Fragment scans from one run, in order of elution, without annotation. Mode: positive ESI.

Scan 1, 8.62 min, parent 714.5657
M/Z INTENSITY
68.0830 72
107.0856 76
111.1154 66
135.0806 448
136.0864 64
149.0955 216
158.9621 71
163.1475 109
177.1258 91
191.1433 999
191.9970 62
192.1471 179
269.1656 127
306.8891 89
318.1305 62
320.1637 66
424.1419 71
467.4126 83
469.2274 64
575.2861 64
586.2440 71
602.2841 735
603.2979 152
658.3480 296
659.3495 159
660.3655 65
711.4312 95
712.4647 64

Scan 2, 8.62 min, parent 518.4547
M/Z INTENSITY
133.0867 423
166.0871 450
177.1139 378
226.9536 558
227.0645 432
232.1296 414
275.7971 432
313.1743 369
322.2463 369
322.9075 423
395.2276 567
395.7240 612
410.2834 405
422.8726 405
449.3467 414
469.3116 495
484.2744 387
485.2821 387
487.8013 387
489.2790 414
503.3073 477
507.3488 999
507.8443 621
508.3471 459
515.2929 414
515.5323 549
515.8651 396
516.3548 486

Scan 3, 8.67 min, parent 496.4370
M/Z INTENSITY
185.0850 79
210.1141 85
226.9552 261
232.1329 80
236.1272 82
254.1388 85
273.0515 77
294.9384 105
329.1842 107
362.9232 107
377.2392 77
384.2549 87
388.7917 97
395.2417 89
417.9077 103
430.9123 130
453.2945 103
453.3331 90
461.3883 87
485.8347 126
486.3319 120
486.8439 80
493.4074 103
493.7964 90
493.8501 85
493.9070 90
494.3561 199
494.5627 999

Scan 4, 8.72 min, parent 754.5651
M/Z INTENSITY
189.0307 70
191.1411 122
213.1236 116
222.0521 77
226.9534 97
243.9394 67
256.1228 67
372.1161 98
373.2877 74
374.1311 119
375.1314 91
376.1418 65
408.8453 71
413.1817 65
414.2137 64
440.1523 64
480.1709 62
551.8539 64
556.2846 68
564.2684 999
565.2717 511
566.2751 95
591.2787 62
657.4150 67
716.9786 62
722.4982 78
751.5156 65
752.3781 155

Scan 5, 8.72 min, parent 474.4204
M/Z INTENSITY
128.9822 500
147.1216 409
191.1155 336
200.9574 372
219.0910 372
221.1753 427
254.1428 400
297.1754 481
303.8254 445
339.2888 327
369.1282 327
380.2085 436
409.3926 354
418.2203 454
430.3104 327
437.2975 409
441.2509 526
441.3512 345
449.8693 345
451.2419 418
463.3282 935
468.3631 445
471.1836 381
471.3587 999
471.8101 409
472.1732 436
472.3355 445
472.7744 363

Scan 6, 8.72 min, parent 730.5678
M/Z INTENSITY
105.0709 67
135.0789 239
136.0851 75
149.0943 156
161.1393 70
163.1465 166
189.1307 87
191.1427 999
192.1464 114
198.1382 63
207.1348 60
226.9565 103
249.1337 60
376.1997 66
378.2679 61
452.2273 74
494.2688 66
508.2847 77
620.3127 141
621.3079 134
640.3384 102
648.7656 85
685.3929 72
696.4038 112
697.4011 107
712.3933 62
727.4533 84
728.4630 100

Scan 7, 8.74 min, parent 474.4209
M/Z INTENSITY
150.0221 390
172.1127 428
189.0770 390
200.9544 361
206.1293 495
210.1164 428
221.1602 371
279.2305 400
322.8888 476
327.2871 438
331.2442 361
336.9396 562
351.1923 571
363.2338 381
374.1605 371
375.2736 371
393.1626 485
429.2472 390
431.2763 409
435.2855 390
437.3113 419
459.2795 428
459.3486 580
463.3193 999
464.3236 419
471.3651 638
471.7448 438
472.3362 485

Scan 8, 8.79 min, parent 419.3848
M/Z INTENSITY
137.0565 626
147.0847 481
149.0240 626
159.1393 494
242.1720 590
255.1927 421
271.1626 445
274.2678 433
278.2263 469
279.2096 590
285.2095 662
293.1677 457
295.2063 650
311.1616 505
313.2056 626
331.2188 554
353.3201 505
358.2517 457
377.1905 590
381.1969 469
381.3156 530
391.3132 505
398.1442 457
399.3128 505
400.3667 518
417.2677 469
417.3306 999
417.4417 457

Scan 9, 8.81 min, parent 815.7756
M/Z INTENSITY
165.1668 52
225.1154 71
263.1330 68
331.1778 52
349.2959 62
372.2563 59
372.4521 65
419.1709 52
419.2907 999
420.3008 326
421.3105 82
431.1672 64
437.2371 54
437.3013 111
438.3057 103
456.3175 58
457.2743 56
463.3362 80
492.3396 60
533.2744 72
563.2727 54
629.3721 54
643.5225 63
687.4026 62
745.4363 65
745.4797 59
753.4553 55
812.5002 64

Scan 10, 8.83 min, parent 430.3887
M/Z INTENSITY
105.0051 567
105.0745 596
151.0762 805
179.1843 999
183.1076 552
189.1255 671
219.1135 761
220.1309 552
221.1328 671
226.1705 582
257.1575 552
292.2314 537
299.1289 746
305.0808 612
315.1579 596
324.7100 730
331.9749 596
342.7669 537
343.2496 686
345.1249 686
371.2320 552
385.3530 686
389.2728 641
411.3182 567
412.2944 582
427.3146 686
428.2486 686
428.3852 984

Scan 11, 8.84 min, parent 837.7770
M/Z INTENSITY
133.0836 902
191.0760 709
194.1332 725
218.0545 709
301.2318 983
313.2991 677
319.2936 661
342.2587 806
347.8471 613
361.1384 596
425.2013 854
430.3083 999
431.2930 596
434.3088 741
507.2723 725
590.1346 951
592.2633 596
605.4147 596
616.2729 629
617.2908 645
620.2903 967
656.3817 596
709.4083 596
765.4466 838
809.0047 629
822.5816 838
835.7192 661
836.0529 774

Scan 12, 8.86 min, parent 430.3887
M/Z INTENSITY
107.0911 454
145.1029 520
163.0232 314
175.0323 347
180.9974 380
193.1168 289
226.9543 999
237.1572 306
248.1222 338
263.1008 306
282.9590 446
301.1559 330
301.2023 314
311.0878 363
313.2111 380
318.1734 347
319.1621 396
319.1870 372
397.2393 355
405.2747 330
415.2572 322
416.2652 289
426.1989 355
427.3412 330
428.2934 454
428.3705 297
430.3913 438

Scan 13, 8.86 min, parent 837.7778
M/Z INTENSITY
147.0847 551
158.9673 469
226.9508 999
265.9616 428
266.9750 449
316.2079 449
424.2827 469
426.1619 459
435.2797 377
437.2821 418
439.3032 398
461.3126 459
505.1593 377
515.0864 398
525.3291 551
560.2263 439
563.2633 418
574.4965 398
578.3708 469
617.3156 449
634.8601 398
688.4308 479
702.8151 500
702.8837 387
771.6910 479
822.2792 398
834.4658 510
835.3569 398

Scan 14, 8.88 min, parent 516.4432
M/Z INTENSITY
74.9582 490
165.1259 384
173.0767 548
181.1554 384
193.1252 471
202.1216 999
227.1981 461
230.1182 394
248.1268 413
254.8939 451
279.9415 432
303.1066 384
317.1747 423
343.2645 605
344.1892 836
415.0181 365
424.7994 538
437.2955 423
445.2033 375
456.3007 365
474.3029 384
483.3525 375
485.2923 471
497.7941 423
501.6772 404
503.3046 480
513.3494 384
514.3643 413

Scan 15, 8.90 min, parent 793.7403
M/Z INTENSITY
133.0836 656
151.0909 686
156.1339 596
168.9886 835
178.0143 775
216.9160 641
226.9509 581
247.0952 656
252.1881 686
265.1574 730
288.9142 999
301.2091 656
307.1626 701
310.2075 805
381.3248 596
405.1623 611
438.1487 641
442.3277 775
474.2355 611
507.1557 581
554.2422 581
622.3535 641
624.8080 865
667.8811 626
744.8062 656
751.4677 626
760.3519 730
791.1132 596

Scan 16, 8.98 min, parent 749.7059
M/Z INTENSITY
135.0798 171
136.0841 149
143.0845 100
149.0952 156
191.1439 999
192.1419 175
213.1249 229
226.9491 151
257.0393 104
374.1327 123
434.2878 100
434.8727 112
452.2209 181
508.2881 214
526.2918 156
532.2546 422
546.2513 156
548.2716 100
564.2596 199
643.3749 115
698.4146 527
699.4142 366
711.3595 104
721.4077 220
722.3882 164
723.3712 138
736.4145 119
747.5833 106

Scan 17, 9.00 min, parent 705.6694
M/Z INTENSITY
135.0859 690
158.9654 999
226.2036 788
226.9482 915
251.0679 535
267.2126 493
285.2062 619
317.1111 577
321.1668 549
329.0668 577
353.3091 563
361.2370 535
371.1212 690
373.2366 535
393.8601 535
410.1603 521
430.9569 563
431.9199 549
525.2566 662
565.3625 690
571.7485 521
572.0958 802
574.5732 563
600.7244 662
603.3656 718
634.8406 521
702.5889 549
703.7338 563

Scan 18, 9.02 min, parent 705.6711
M/Z INTENSITY
131.0758 251
158.9715 262
173.0976 218
226.9520 379
316.9691 212
352.9573 257
368.9522 346
371.2167 268
395.0493 229
404.9180 218
422.2360 223
430.9139 999
431.9113 234
431.9402 229
433.0243 285
451.3285 301
463.2056 229
492.8784 268
494.3682 212
524.6088 212
530.8755 223
563.4286 251
573.3191 234
656.2084 245
660.1442 251
688.4960 251
691.3261 218
702.5674 251

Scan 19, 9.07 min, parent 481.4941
M/Z INTENSITY
111.1146 180
113.0206 166
193.1249 249
200.1138 166
215.1289 159
215.7773 180
239.1645 227
251.1463 209
253.1724 202
281.1876 198
287.2306 335
295.2208 162
299.1941 159
309.2338 303
335.2527 159
337.2741 332
339.2838 162
351.2502 574
351.2805 198
367.2801 588
368.2917 188
377.2679 173
377.8202 188
379.2827 999
437.3033 235
455.2933 184
455.3443 202
463.3795 307

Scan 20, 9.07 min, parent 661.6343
M/Z INTENSITY
129.9891 903
135.0024 884
137.8541 672
205.1297 961
260.9233 826
309.1393 884
309.2023 826
313.1443 692
331.1630 903
332.1487 749
338.2139 730
430.9025 980
436.2720 999
463.5200 845
503.2867 807
527.8125 711
602.2996 672
608.8903 903
641.4731 519
658.3926 768
658.5248 576
659.3912 749

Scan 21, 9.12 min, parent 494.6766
M/Z INTENSITY
50.0738 596
144.0521 555
172.1141 596
217.1175 555
242.2826 652
255.2362 582
270.3169 582
270.3398 555
276.1217 999
288.9259 500
311.1148 763
340.2470 486
343.1490 666
361.8976 513
409.2967 555
419.3370 666
423.3732 513
424.3374 693
424.8963 596
451.2720 555
460.3841 749
463.2790 666
486.7688 596
492.4592 486

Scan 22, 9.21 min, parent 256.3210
M/Z INTENSITY
127.1059 549
146.9591 460
148.9679 350
156.9080 410
191.9956 400
199.1719 410
226.9910 649
238.2491 999
239.1564 390
239.1806 360
239.2575 410
254.0639 599
254.2143 719

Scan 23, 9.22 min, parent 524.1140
M/Z INTENSITY
100.9387 78
107.0828 114
117.0754 84
252.8709 84
267.1764 100
270.3126 100
276.1570 108
288.9308 116
295.2013 78
329.1132 102
341.3424 78
357.1373 76
380.2762 80
381.3051 90
423.3075 84
455.2651 120
464.5315 88
465.5227 80
481.4116 92
485.3532 154
486.3508 78
490.7951 82
506.3133 84
517.3192 112
521.3185 86
522.3230 78
522.3857 80
522.5962 999

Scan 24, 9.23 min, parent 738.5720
M/Z INTENSITY
135.0788 199
149.0966 157
151.0736 142
164.1477 112
191.1419 336
192.1397 112
211.0451 122
213.1239 682
214.1302 120
226.9523 197
283.1729 125
288.9199 222
305.1778 129
309.1287 105
435.1588 129
463.3828 115
469.9291 105
530.2654 132
538.9559 115
547.7962 102
548.2766 999
549.2734 189
656.3351 105
657.4316 105
688.8687 117
717.4404 134
723.3606 115
735.4448 129

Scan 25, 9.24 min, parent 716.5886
M/Z INTENSITY
67.0260 84
135.0816 232
136.0819 107
149.0932 160
151.0762 292
151.1470 88
156.0990 88
163.1491 228
173.1367 152
189.1253 88
191.1435 999
192.1450 267
207.1392 551
208.1506 105
226.9519 93
230.9317 93
325.2134 92
362.9325 90
384.2129 93
389.0918 88
398.1753 92
548.2675 90
579.2174 86
644.3674 93
649.4360 123
700.4217 109
701.4400 125
714.4653 90

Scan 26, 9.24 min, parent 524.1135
M/Z INTENSITY
177.1285 80
192.1638 114
221.1414 85
242.1531 118
250.1508 81
254.1381 87
294.9073 76
298.1692 91
302.1923 112
373.2240 107
385.2706 76
386.2437 107
389.8485 87
398.9221 97
409.3056 83
455.2848 76
457.3036 87
464.5014 72
493.9961 81
509.4116 81
517.3417 97
521.1776 87
521.2230 87
521.3093 120
521.3578 114
522.3169 97
522.3627 95
522.5952 999

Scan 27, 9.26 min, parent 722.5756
M/Z INTENSITY
135.0817 122
136.0840 45
149.0950 91
163.1097 50
163.1512 85
173.1471 45
180.0881 51
191.1416 575
192.1483 120
193.1495 51
195.0959 49
213.1247 800
214.1278 115
228.2006 54
361.9172 53
397.2466 50
449.1957 53
467.1811 48
522.5911 51
532.2770 999
533.2796 312
534.2869 122
589.3365 46
645.3726 63
646.3849 53
719.3629 46
719.4662 54
720.4731 66

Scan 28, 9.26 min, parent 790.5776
M/Z INTENSITY
135.0856 46
193.1608 58
213.1228 123
214.1258 48
226.9489 54
281.8318 50
376.2513 49
421.1934 46
457.3163 48
532.2791 240
532.3318 48
533.2789 138
534.2910 48
554.3259 51
657.2375 57
722.4134 999
722.4990 56
722.7718 52
723.4123 600
723.5085 55
724.4266 170
724.5244 56
725.4108 67
744.4017 45
752.5089 72
753.4808 46
754.5243 60
787.4358 62

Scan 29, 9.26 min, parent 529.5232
M/Z INTENSITY
124.1221 708
150.1285 555
160.0893 694
185.1241 625
214.1115 625
263.2424 500
268.0909 708
337.2008 736
363.1750 555
367.3238 680
377.2246 555
381.1456 569
457.2694 500
462.7575 513
476.6514 541
493.0146 513
503.4650 500
508.4060 541
509.6585 750
514.9773 708
525.1915 555
526.2863 597
526.4222 999
527.2818 611
527.3769 694
527.4153 708

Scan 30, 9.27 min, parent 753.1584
M/Z INTENSITY
123.1177 672
158.9784 688
261.1386 655
264.9271 589
273.1118 802
299.1973 704
317.1280 852
333.1868 655
353.2596 672
363.2585 704
385.2541 672
419.2233 770
442.3020 589
467.1122 606
507.8409 901
567.2552 622
684.4322 688
720.4147 819
735.5593 721
748.0343 721
750.0036 622
750.5161 966
750.6774 426
750.9011 672
751.0123 852
751.4789 999

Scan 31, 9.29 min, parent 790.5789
M/Z INTENSITY
130.1635 84
133.1039 74
135.0785 78
158.9631 68
213.1258 101
214.1228 111
226.9519 69
231.1403 64
242.9273 74
311.0763 68
342.2393 66
410.3603 66
460.1794 68
464.1747 68
532.2719 96
533.2791 74
554.2723 142
722.4130 999
723.4144 533
723.5626 112
724.4180 300
727.6092 79
728.4467 74
744.3849 114
752.4756 78
753.5015 91
786.5229 84
786.5620 79

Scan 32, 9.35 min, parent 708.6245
M/Z INTENSITY
134.0835 617
160.9687 629
177.1148 617
226.9528 938
232.9739 444
257.1470 666
289.1703 506
306.9314 740
309.2084 456
362.9316 666
391.1924 617
391.8155 641
406.9731 469
413.2608 506
418.3347 481
425.1997 493
455.2496 555
456.3286 518
480.3412 728
524.2377 543
581.2001 666
617.3627 530
704.6071 493
705.5278 469
705.9769 999
706.4882 604
706.6332 715
706.8060 765

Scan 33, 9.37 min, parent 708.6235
M/Z INTENSITY
158.9551 349
221.1491 335
226.9545 295
243.9479 322
253.1702 302
262.0029 302
283.1246 335
298.8724 382
339.9120 335
342.3412 308
373.3181 308
439.3338 315
509.1979 308
639.7837 308
640.4130 329
640.8058 369
641.9648 302
669.8117 416
687.5131 355
697.4752 423
697.9660 396
705.4915 302
705.8628 349
705.9818 973
706.4814 999
706.6232 651
706.8358 302
706.9854 617

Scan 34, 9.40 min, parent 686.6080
M/Z INTENSITY
134.0851 216
144.0752 206
177.1113 286
226.9512 206
265.2426 241
285.1799 196
301.2947 271
333.1948 236
341.8545 196
377.2053 211
385.2246 241
389.2026 216
411.1118 211
417.1532 331
455.2751 206
570.4019 196
643.1585 216
655.4178 201
661.2582 196
664.7678 201
669.1613 206
683.4359 999
683.9698 457
684.0723 201
684.4371 547
684.6388 457
684.9260 271
685.0019 316

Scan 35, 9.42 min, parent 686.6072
M/Z INTENSITY
166.0899 290
174.9414 278
177.1140 315
221.1463 290
226.9567 555
232.1475 284
273.2645 315
282.2743 333
333.1986 290
377.2220 296
401.9518 296
483.1340 284
555.3016 290
576.3723 302
639.3548 339
655.4132 302
661.3815 315
666.6299 389
671.2532 333
675.9559 302
683.2924 327
683.4311 999
683.9725 740
684.3194 302
684.4239 524
684.4715 481
684.5963 290
684.9764 580

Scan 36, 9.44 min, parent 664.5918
M/Z INTENSITY
144.0848 299
147.0448 246
151.0774 230
158.9725 219
169.1968 262
171.9775 230
176.0247 251
243.9598 256
301.1464 219
307.9242 224
311.2957 385
354.1777 241
385.3537 219
391.9003 219
392.9133 294
393.9513 310
408.3612 246
417.2188 262
429.4012 235
432.2881 267
494.1827 241
535.4655 224
538.8273 299
620.7312 224
661.4964 433
661.9692 748
662.4479 999
662.9663 657

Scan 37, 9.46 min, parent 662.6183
M/Z INTENSITY
144.0753 432
157.0813 443
162.0984 432
173.0804 453
174.0713 422
174.0950 484
177.1114 834
179.1376 453
298.3251 422
353.2459 463
427.3061 474
430.9075 453
465.2660 484
479.2668 484
527.8131 525
530.8986 422
552.3001 453
593.8768 587
599.7780 484
627.1725 567
628.4039 412
631.4202 463
648.3719 567
651.9792 412
653.4687 412
657.3588 999
659.4767 958
660.3791 525

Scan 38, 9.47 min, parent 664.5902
M/Z INTENSITY
144.0720 194
157.0839 139
209.0798 124
232.1293 116
248.1264 127
265.1682 139
276.1568 156
283.2566 144
308.8957 176
310.2996 162
334.1946 159
336.2602 173
345.2589 124
353.0927 133
358.2674 196
377.2143 121
386.2371 133
430.9489 136
527.2556 130
527.3013 121
575.3553 118
633.3818 121
653.4453 182
661.3663 127
661.9555 999
662.4542 765
662.6000 150
662.9235 116

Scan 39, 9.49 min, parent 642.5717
M/Z INTENSITY
111.1180 145
177.1061 145
205.8841 152
214.1188 149
227.1273 145
255.2032 171
268.9662 149
273.0245 208
284.2669 186
294.9360 141
301.9931 182
306.9021 156
359.2700 149
380.2889 175
409.1820 160
437.1961 141
465.1888 156
507.4206 145
535.2493 160
570.8777 193
582.4502 186
605.4294 160
606.9137 156
631.4754 167
639.4089 635
639.9479 249
640.4055 999
640.4462 301

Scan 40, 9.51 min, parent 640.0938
M/Z INTENSITY
125.0963 639
133.9815 599
155.0924 692
178.1085 586
188.1047 586
226.9514 999
276.1502 613
288.9390 826
357.1610 573
358.2787 586
371.1715 852
391.2586 666
422.3102 586
430.9076 599
500.3413 772
505.2983 706
548.2675 559
553.3171 613
598.3512 613
606.3942 666
615.4926 586
623.3118 586
629.4570 546
631.9455 772
637.3264 639
637.4233 599
637.9418 653
638.3783 599

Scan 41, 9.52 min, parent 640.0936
M/Z INTENSITY
133.0877 511
158.9624 393
166.0823 417
173.0858 488
177.1088 613
189.1022 377
217.1371 354
221.0808 338
226.9575 315
288.9222 323
300.9775 449
375.2000 346
380.2969 323
399.9614 433
417.9100 323
427.3219 346
457.8412 330
495.1548 315
501.0272 323
507.8467 346
576.3727 323
591.3052 393
629.4573 338
631.4503 999
631.9482 425
637.9745 449
638.3475 330
638.5304 330

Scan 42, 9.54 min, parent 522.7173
M/Z INTENSITY
153.1044 562
158.1557 874
184.8886 687
218.1087 718
235.1191 718
270.3191 999
271.3342 905
291.2369 905
320.8540 656
346.1878 750
362.3392 640
387.1412 874
388.8454 609
425.7030 609
434.4799 640
453.3438 625
479.1846 687
479.2935 562
480.3221 656
483.3500 968
483.4101 734
498.9141 703
520.4122 703

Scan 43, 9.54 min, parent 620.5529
M/Z INTENSITY
158.9599 877
175.1021 452
179.1298 518
221.1312 575
243.1434 415
246.8402 415
256.1642 556
259.1281 396
277.2327 405
298.1502 490
325.8991 462
331.1646 481
348.1638 424
397.2840 396
406.9556 462
483.3357 405
488.8896 415
497.4086 405
507.3314 452
515.3266 462
529.3416 509
604.5636 415
617.4545 462
617.9374 999
618.4308 980
618.8977 566
618.9320 613
618.9882 613

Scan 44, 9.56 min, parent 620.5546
M/Z INTENSITY
125.1297 258
188.1074 253
230.0393 229
231.0755 225
254.1420 320
268.9629 263
276.1634 282
289.1570 229
305.1165 215
336.2711 258
337.2022 210
342.1897 296
380.2889 225
394.2081 225
424.9158 210
447.2717 210
461.3473 234
483.2797 258
483.3467 440
540.9772 258
543.3818 244
551.8327 215
609.4290 220
609.9139 454
617.3501 282
617.9367 999
618.4331 936
618.9327 435

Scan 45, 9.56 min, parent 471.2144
M/Z INTENSITY
116.0520 818
127.1499 219
128.1435 186
135.9928 223
172.1151 999
174.1055 165
200.9501 227
220.1143 182
237.0970 157
264.9273 202
266.9695 157
269.9558 161
286.0378 161
313.2578 194
334.1692 169
370.6810 264
387.1996 194
401.2236 149
404.9948 182
405.2031 198
409.1216 169
415.2092 149
441.2535 153
449.2433 198
468.3269 227
469.2523 264
469.2936 277
469.4170 153

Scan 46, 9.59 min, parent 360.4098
M/Z INTENSITY
102.0927 211
103.0540 267
105.0689 999
106.0714 455
107.9609 202
122.0957 507
149.0300 188
150.0934 202
151.0334 202
158.9617 581
209.8745 206
215.1133 136
226.9528 197
239.2465 183
293.1957 169
307.2158 197
322.9742 192
333.7873 192
341.3084 225
358.2180 178

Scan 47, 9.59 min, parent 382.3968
M/Z INTENSITY
129.9858 808
173.1066 871
215.0544 744
216.1178 893
226.9443 808
267.2199 914
269.1946 935
308.2839 999
313.1760 893
318.2217 829
344.2428 808
365.3029 914

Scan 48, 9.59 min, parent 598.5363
M/Z INTENSITY
140.0720 260
177.1193 281
191.1427 208
225.0747 218
226.9552 218
242.9260 213
297.3122 213
301.2017 245
308.9061 239
309.1895 265
335.8553 208
341.3546 255
343.2799 239
363.1573 234
456.3264 281
475.2937 302
497.3847 224
525.2791 213
539.2569 224
541.3474 354
587.4163 271
587.9000 218
595.3823 999
595.9141 874
596.3902 286
596.4285 739
596.5201 239
596.9221 229

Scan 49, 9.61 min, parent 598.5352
M/Z INTENSITY
135.1056 196
137.0763 219
161.1297 287
166.0874 228
191.1480 214
210.1141 283
227.0135 224
249.1966 265
298.6782 237
331.1754 201
371.2331 205
402.2968 201
456.8711 251
466.2885 255
497.3912 228
521.8604 269
529.3506 210
533.3042 233
559.3417 205
566.9075 260
587.3983 315
587.9210 493
588.3770 205
595.3785 383
595.9160 999
595.9642 265
596.4109 657
596.9191 420

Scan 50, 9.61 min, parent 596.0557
M/Z INTENSITY
144.0778 456
156.1402 445
204.1151 564
241.1988 434
249.1903 521
265.1785 543
298.1605 456
300.1531 467
313.1524 543
319.1526 564
323.9157 434
370.1566 597
402.7957 543
421.2521 434
424.3001 467
461.7580 489
481.3997 456
508.2191 510
525.2866 543
526.3929 521
531.3577 532
543.8786 510
585.4413 554
587.4003 999
587.9130 662
588.4206 456
593.2665 467
593.9459 478

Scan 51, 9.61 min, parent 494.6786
M/Z INTENSITY
53.9812 617
133.0872 617
149.0228 602
177.1195 779
201.1496 544
225.1466 749
226.9558 749
242.2844 617
265.1749 808
284.3510 558
288.9242 999
289.9276 573
341.2410 602
344.7675 558
347.1621 529
353.1902 544
359.1307 852
424.8864 602
427.2155 661
429.7687 558
450.3365 558
455.1272 661
455.3201 896
463.2557 573
491.3475 661
492.1815 514
492.3611 529
492.4728 617

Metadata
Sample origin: Cyanobacteria
Instrument: maXis
Preparation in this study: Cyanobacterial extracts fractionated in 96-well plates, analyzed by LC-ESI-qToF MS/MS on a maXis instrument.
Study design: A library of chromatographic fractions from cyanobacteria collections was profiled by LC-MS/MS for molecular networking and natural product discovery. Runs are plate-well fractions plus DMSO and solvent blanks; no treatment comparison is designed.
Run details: method: LC-ESI-qToF MS/MS, maXis
Data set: Cyanobacteria
MassIVE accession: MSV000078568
